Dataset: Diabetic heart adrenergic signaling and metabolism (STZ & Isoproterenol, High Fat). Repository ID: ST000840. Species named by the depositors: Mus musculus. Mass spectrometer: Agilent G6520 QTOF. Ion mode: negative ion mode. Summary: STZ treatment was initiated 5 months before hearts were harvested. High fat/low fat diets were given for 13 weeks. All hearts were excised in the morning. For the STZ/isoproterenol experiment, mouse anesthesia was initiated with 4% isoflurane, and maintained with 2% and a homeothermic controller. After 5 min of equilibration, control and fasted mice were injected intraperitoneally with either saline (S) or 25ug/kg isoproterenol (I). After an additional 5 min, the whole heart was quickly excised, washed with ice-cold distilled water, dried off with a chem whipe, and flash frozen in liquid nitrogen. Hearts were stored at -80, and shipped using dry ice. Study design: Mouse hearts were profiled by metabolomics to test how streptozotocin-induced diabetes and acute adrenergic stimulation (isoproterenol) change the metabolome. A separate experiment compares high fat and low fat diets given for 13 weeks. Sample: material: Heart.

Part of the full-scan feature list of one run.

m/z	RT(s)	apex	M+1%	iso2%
283.248	1042	8.4e2	-	-
464.246	1043	9.5e2	-	-
431.255	1043	8.8e2	-	-
333.160	1043	8.1e2	-	-
332.110	1044	9.5e2	-	-
291.085	1044	7.7e2	-	-
567.243	1044	7.5e2	-	-
403.167	1044	7.0e2	-	-
272.869	1045	9.5e2	-	-
208.058	1045	8.0e2	-	-
465.232	1046	1.3e3	-	-
318.131	1046	7.9e2	-	-
409.261	1047	1.1e3	-	-
402.980	1047	1.1e3	-	-
318.245	1048	1.1e3	-	-
527.259	1048	9.9e2	-	-
506.273	1048	9.4e2	-	-
304.150	1048	8.5e2	-	-
525.305	1048	7.8e2	-	-
374.127	1048	7.1e2	-	-
252.998	1049	1.3e3	-	-
445.243	1049	9.9e2	-	-
479.237	1049	8.2e2	-	-
347.191	1050	1.4e3	-	-
486.228	1050	1.1e3	-	-
420.214	1050	9.3e2	-	-
235.910	1050	7.7e2	-	-
543.270	1050	7.5e2	-	-
248.958	1050	7.2e2	-	-
396.844	1051	9.0e2	-	-
511.288	1051	8.4e2	-	-
372.115	1051	8.3e2	-	-
619.314	1051	7.9e2	-	-
493.302	1051	7.0e2	-	-
257.910	1052	1.3e3	-	-
474.245	1052	1.2e3	-	-
365.211	1052	1.0e3	-	-
514.270	1052	1.0e3	-	-
545.258	1052	8.0e2	-	-
360.127	1052	7.8e2	-	-
451.273	1052	7.3e2	-	-
431.251	1053	9.7e2	-	-
216.900	1053	8.0e2	-	-
432.245	1054	1.2e3	-	-
418.207	1054	1.2e3	-	-
502.244	1054	1.1e3	-	-
441.108	1054	8.7e2	-	-
274.866	1055	1.3e3	-	-
531.275	1055	9.9e2	-	-
436.255	1055	7.6e2	-	-
294.873	1056	1.2e3	-	-
607.344	1056	9.1e2	-	-
304.154	1056	8.9e2	-	-
401.178	1056	8.7e2	-	-
991.913	1056	8.5e2	-	-
405.142	1056	8.4e2	-	-
565.249	1057	1.2e3	-	-
506.274	1057	9.0e2	-	-
431.157	1057	8.8e2	-	-
196.984	1057	8.3e2	-	-
288.049	1057	8.2e2	-	-
663.322	1057	7.9e2	59	-
177.024	1058	8.1e2	-	-
556.300	1058	7.4e2	-	-
141.005	1058	7.3e2	-	-
230.903	1059	8.3e2	-	-
333.158	1060	1.0e3	-	-
458.200	1060	9.8e2	-	-
259.965	1060	8.6e2	-	-
532.288	1061	1.2e3	-	-
311.884	1061	9.6e2	-	-
431.255	1062	8.5e2	-	-
278.138	1063	1.3e3	-	-
582.341	1063	1.0e3	-	-
415.260	1063	7.8e2	-	-
446.217	1064	1.3e3	-	-
211.066	1064	1.2e3	-	-
451.285	1064	7.6e2	-	-
448.254	1065	1.3e3	-	-
270.890	1065	1.1e3	-	-
331.088	1066	1.0e3	-	-
328.943	1066	8.8e2	-	-
527.254	1067	1.0e3	-	-
516.271	1067	9.0e2	-	-
691.949	1069	9.0e2	-	-
958.198	1071	9.4e2	-	-
431.249	1071	7.6e2	-	-
235.911	1071	7.2e2	-	-
259.906	1072	1.0e3	-	-
528.259	1072	7.1e2	-	-
472.224	1073	1.4e3	-	-
430.222	1073	8.3e2	-	-
460.207	1073	7.6e2	-	-
309.082	1073	7.5e2	-	-
499.259	1074	1.2e3	-	-
270.883	1074	1.1e3	-	-
311.885	1074	9.8e2	-	-
519.251	1074	9.5e2	-	-
546.290	1074	9.4e2	-	-
261.111	1074	8.3e2	-	-
499.252	1075	1.1e3	-	-
661.343	1075	1.0e3	-	-
406.228	1075	9.9e2	-	-
565.260	1075	8.4e2	-	-
120.026	1075	7.8e2	-	-
544.276	1075	7.4e2	-	-
146.018	1075	7.4e2	-	-
545.274	1075	7.2e2	-	-
448.250	1076	1.3e3	-	-
391.232	1076	1.1e3	-	-
519.263	1076	7.9e2	-	-
643.329	1076	7.8e2	-	-
283.245	1076	7.2e2	-	-
294.873	1077	1.3e3	-	-
233.034	1077	1.2e3	-	-
321.179	1077	1.0e3	-	-
309.084	1077	7.6e2	-	-
276.034	1078	1.3e3	-	-
361.166	1078	8.6e2	-	-
217.089	1078	7.5e2	-	-
579.304	1079	8.5e2	-	-
375.156	1079	8.0e2	-	-
527.265	1079	7.6e2	-	-
440.850	1079	7.0e2	-	-
259.964	1080	9.4e2	-	-
458.202	1080	8.3e2	-	-
516.263	1080	7.7e2	-	-
546.282	1080	7.6e2	-	-
420.218	1080	7.6e2	-	-
525.305	1080	7.3e2	-	-
271.084	1080	7.0e2	-	-
253.002	1081	1.4e3	-	-
446.222	1081	1.2e3	-	-
257.913	1081	1.1e3	-	-
211.063	1081	1.0e3	-	-
318.245	1082	1.2e3	-	-
409.258	1082	9.3e2	-	-
289.047	1082	9.2e2	-	-
711.911	1082	7.3e2	-	-
472.232	1083	1.2e3	-	-
288.054	1083	8.2e2	-	-
347.193	1084	1.2e3	-	-
307.124	1084	9.0e2	-	-
120.027	1084	8.6e2	-	-
636.329	1084	8.5e2	-	-
331.086	1085	1.2e3	-	-
270.887	1085	1.1e3	-	-
465.226	1085	1.1e3	-	-
532.282	1085	1.1e3	-	-
432.245	1085	1.1e3	-	-
415.260	1085	8.1e2	-	-
519.254	1086	1.1e3	-	-
506.275	1086	8.3e2	-	-
332.104	1086	7.8e2	-	-
516.270	1087	1.0e3	-	-
275.089	1087	1.0e3	-	-
272.870	1087	8.5e2	-	-
375.162	1087	7.8e2	-	-
543.262	1087	7.5e2	-	-
335.884	1087	7.0e2	-	-
257.909	1088	1.4e3	-	-
389.105	1088	1.0e3	-	-
582.341	1088	1.0e3	-	-
347.187	1089	1.0e3	-	-
317.084	1090	1.1e3	-	-
471.238	1090	1.0e3	-	-
603.933	1090	8.2e2	-	-
472.226	1091	1.2e3	-	-
532.292	1091	1.1e3	-	-
326.011	1091	9.8e2	-	-
492.290	1091	7.9e2	-	-
451.288	1091	7.5e2	-	-
260.906	1091	7.4e2	-	-
699.345	1091	7.0e2	-	-
499.261	1092	1.0e3	-	-
420.228	1092	7.7e2	-	-
618.313	1092	7.1e2	-	-
565.274	1093	8.3e2	-	-
518.270	1093	8.3e2	-	-
235.101	1093	7.2e2	-	-
328.940	1093	7.1e2	-	-
475.270	1094	1.4e3	-	-
263.096	1095	1.3e3	-	-
211.919	1095	8.3e2	-	-
527.252	1095	7.6e2	-	-
579.298	1095	7.2e2	-	-
283.250	1095	7.0e2	-	-
591.294	1096	7.6e2	-	-
529.265	1096	1.2e3	-	-
304.152	1096	1.1e3	-	-
326.007	1096	1.1e3	-	-
465.226	1096	1.0e3	-	-
311.888	1097	1.3e3	-	-
257.914	1097	1.0e3	-	-
472.231	1098	1.2e3	-	-
404.211	1098	9.8e2	-	-
671.306	1098	9.7e2	-	-
619.316	1098	8.8e2	-	-
417.250	1098	7.6e2	-	-
464.251	1099	1.2e3	-	-
502.237	1099	1.2e3	-	-
389.108	1099	1.1e3	-	-
138.928	1099	9.4e2	-	-
365.205	1100	1.2e3	-	-
406.226	1100	1.1e3	-	-
316.046	1100	9.0e2	-	-
477.306	1100	8.9e2	-	-
436.264	1100	7.0e2	-	-
233.088	1101	1.1e3	-	-
1121.974	1101	8.9e2	-	-
431.257	1101	7.5e2	-	-
283.247	1101	7.1e2	-	-
275.091	1102	1.1e3	-	-
409.255	1102	9.1e2	-	-
271.086	1102	7.4e2	-	-
192.056	1103	9.5e2	-	-
431.159	1103	8.7e2	-	-
341.016	1103	8.2e2	-	-
432.245	1104	1.3e3	-	-
326.010	1104	9.9e2	-	-
391.229	1104	7.9e2	-	-
116.953	1105	1.2e3	-	-
219.074	1105	1.1e3	-	-
828.955	1105	9.2e2	-	-
514.261	1105	8.4e2	-	-
375.161	1105	7.6e2	-	-
372.115	1105	7.6e2	-	-
663.327	1105	7.1e2	-	-
276.034	1106	9.7e2	-	-
607.348	1106	8.8e2	-	-
256.945	1107	1.0e3	-	-
272.873	1107	9.0e2	-	-
116.920	1107	7.4e2	-	-
446.219	1108	1.2e3	-	-
278.134	1108	1.1e3	-	-
691.945	1108	9.4e2	-	-
472.229	1109	1.2e3	-	-
352.838	1109	1.0e3	-	-
409.262	1109	9.3e2	-	-
333.152	1109	9.2e2	-	-
291.086	1110	9.4e2	-	-
419.228	1110	9.1e2	-	-
203.079	1110	7.2e2	-	-
637.322	1111	1.0e3	-	-
161.034	1111	8.6e2	-	-
475.277	1112	1.1e3	-	-
699.336	1113	7.8e2	-	-
591.298	1113	7.7e2	-	-
278.138	1114	1.1e3	-	-
289.043	1114	9.9e2	-	-
518.262	1114	7.5e2	-	-
335.882	1114	7.4e2	-	-
311.883	1116	1.2e3	-	-
346.860	1116	1.1e3	-	-
532.287	1116	9.5e2	-	-
217.088	1116	9.4e2	-	-
276.207	1116	8.1e2	-	-
442.844	1116	7.1e2	-	-
141.006	1116	7.0e2	-	-
177.029	1117	1.0e3	-	-
391.230	1117	9.7e2	-	-
544.273	1117	7.8e2	-	-
138.929	1117	7.4e2	-	-
253.003	1118	1.3e3	-	-
446.222	1118	1.2e3	-	-
486.226	1118	9.4e2	-	-
288.051	1118	7.6e2	-	-
191.046	1118	7.0e2	-	-
145.040	1119	1.3e3	-	-
325.148	1119	8.9e2	-	-
505.253	1120	1.2e3	-	-
321.176	1120	9.9e2	-	-
402.122	1120	7.9e2	-	-
514.266	1120	7.7e2	-	-
365.209	1121	1.0e3	-	-
195.020	1122	7.4e2	-	-
326.007	1124	1.3e3	-	-
337.880	1124	9.6e2	-	-
137.927	1124	7.0e2	-	-
459.285	1125	1.3e3	-	-
272.870	1125	1.2e3	-	-
619.314	1125	9.3e2	-	-
415.152	1125	8.7e2	-	-
341.012	1125	7.9e2	-	-
431.253	1125	7.6e2	-	-
309.085	1126	1.1e3	-	-
460.208	1126	8.4e2	-	-
215.113	1126	8.3e2	-	-
196.985	1127	1.2e3	-	-
419.191	1127	1.1e3	-	-
260.904	1127	8.1e2	-	-
197.944	1127	7.2e2	-	-
418.213	1128	1.0e3	-	-
275.086	1129	1.0e3	-	-
464.250	1130	1.1e3	-	-
177.025	1130	9.7e2	-	-
493.224	1130	8.3e2	-	-
147.019	1131	1.2e3	-	-
230.903	1131	1.0e3	-	-
607.351	1131	9.4e2	-	-
276.036	1131	8.3e2	-	-
729.325	1132	7.0e2	-	-
472.221	1133	1.1e3	-	-
519.260	1133	7.9e2	-	-
479.244	1133	7.1e2	-	-
446.223	1134	1.0e3	-	-
333.157	1134	8.0e2	-	-
477.304	1135	1.0e3	-	-
321.178	1135	8.0e2	-	-
479.235	1135	7.7e2	-	-
607.341	1136	8.0e2	-	-
420.225	1136	7.7e2	-	-
380.883	1136	7.5e2	-	-
339.020	1137	1.4e3	-	-
451.290	1137	7.5e2	-	-
516.275	1138	8.2e2	-	-
338.879	1138	7.6e2	-	-
316.045	1138	7.0e2	-	-
502.242	1139	7.5e2	-	-
260.906	1140	1.1e3	-	-
409.258	1140	9.4e2	-	-
326.006	1140	9.2e2	-	-
506.273	1140	9.1e2	-	-
173.065	1140	8.4e2	-	-
445.246	1140	8.4e2	-	-
331.085	1140	7.7e2	-	-
565.256	1140	7.1e2	-	-
138.961	1141	1.1e3	-	-
671.306	1141	8.4e2	-	-
519.250	1141	7.8e2	-	-
485.238	1141	7.8e2	-	-
192.058	1141	7.6e2	-	-
391.222	1141	7.4e2	-	-
137.926	1141	7.0e2	-	-
544.276	1141	7.0e2	-	-
290.893	1142	1.3e3	-	-
276.034	1142	9.9e2	-	-
146.018	1142	9.4e2	-	-
130.984	1142	9.0e2	-	-
475.264	1143	1.1e3	-	-
532.289	1143	9.5e2	-	-
504.276	1144	1.4e3	-	-
141.006	1144	7.4e2	-	-
579.298	1144	7.4e2	-	-
361.165	1144	7.3e2	-	-
188.970	1145	1.4e3	-	-
490.269	1145	1.2e3	-	-
673.324	1145	9.4e2	-	-
486.233	1147	8.8e2	-	-
516.271	1147	8.7e2	-	-
464.251	1147	8.7e2	-	-
404.210	1147	8.6e2	-	-
661.340	1147	8.1e2	-	-
288.053	1147	7.1e2	-	-
475.274	1148	1.3e3	-	-
517.263	1148	1.3e3	-	-
337.880	1148	1.1e3	-	-
966.964	1148	7.1e2	-	-
432.244	1149	1.3e3	-	-
531.274	1149	9.2e2	-	-
176.885	1149	8.0e2	-	-
329.073	1149	7.5e2	-	-
490.265	1150	1.3e3	-	-
212.915	1150	7.2e2	-	-
333.161	1152	7.0e2	-	-
211.065	1153	1.1e3	-	-
1009.964	1153	8.0e2	-	-
404.215	1154	8.5e2	-	-
211.919	1154	7.6e2	-	-
603.932	1154	7.1e2	-	-
529.259	1155	7.6e2	-	-
177.026	1155	7.1e2	-	-
346.861	1156	1.1e3	-	-
138.974	1156	9.5e2	-	-
479.240	1156	7.4e2	-	-
321.178	1156	7.2e2	-	-
197.947	1157	1.0e3	-	-
216.902	1157	8.1e2	-	-
138.929	1157	7.4e2	-	-
88.981	1157	7.1e2	-	-
289.039	1158	1.2e3	-	-
272.868	1159	1.2e3	-	-
361.168	1159	9.7e2	-	-
499.254	1159	9.0e2	-	-
607.352	1160	8.6e2	-	-
253.000	1161	9.3e2	-	-
146.018	1161	8.3e2	-	-
318.130	1161	7.4e2	-	-
420.222	1161	7.3e2	-	-
729.331	1161	7.0e2	-	-
211.917	1162	7.6e2	-	-
283.249	1163	7.7e2	-	-
314.891	1163	7.4e2	-	-
505.256	1164	1.3e3	-	-
474.245	1164	8.2e2	-	-
409.262	1164	7.4e2	-	-
332.124	1165	8.1e2	-	-
532.281	1165	8.0e2	-	-
259.906	1166	1.3e3	-	-
196.981	1167	9.6e2	-	-
